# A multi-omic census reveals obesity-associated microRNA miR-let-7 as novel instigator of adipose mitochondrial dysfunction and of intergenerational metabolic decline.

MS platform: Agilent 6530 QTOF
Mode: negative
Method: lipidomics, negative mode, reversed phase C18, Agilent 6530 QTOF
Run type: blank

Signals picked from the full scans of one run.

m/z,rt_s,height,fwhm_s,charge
155.005,93,1.8e3,11,-
138.022,93,1.6e3,27,-
306.027,93,1.5e3,6,-
441.256,93,1.0e3,14,-
381.237,94,1.1e3,14,-
195.996,94,1.0e3,13,-
180.975,94,9.8e2,25,-
226.983,94,1.5e3,24,-
297.248,95,9.5e2,4,-
221.018,95,1.4e3,5,-
499.310,97,1.1e3,5,-
171.138,97,9.6e2,8,-
325.187,97,9.3e2,7,-
171.102,97,1.5e3,31,-
240.978,97,1.3e3,20,-
171.135,97,9.6e2,6,-
297.245,98,1.2e3,10,-
731.434,98,9.3e2,12,1
219.008,98,1.6e3,34,-
291.202,99,1.4e3,18,-
213.188,99,1.6e3,6,-
416.309,99,9.1e2,6,-
667.351,99,9.1e2,9,-
423.156,100,1.4e3,12,-
373.012,101,1.2e3,22,-
349.244,101,1.2e3,6,-
585.350,102,1.7e3,5,-
157.125,102,1.5e3,20,-
138.025,102,1.3e3,11,-
195.994,102,1.2e3,3,-
314.981,102,1.1e3,6,-
337.227,103,1.2e3,4,-
195.085,103,1.6e3,6,-
423.149,103,1.4e3,10,-
146.975,103,1.2e3,4,-
209.009,103,9.2e2,9,-
423.273,104,1.5e3,7,-
203.031,104,1.1e3,10,-
352.217,104,9.8e2,17,-
255.012,104,1.1e3,7,-
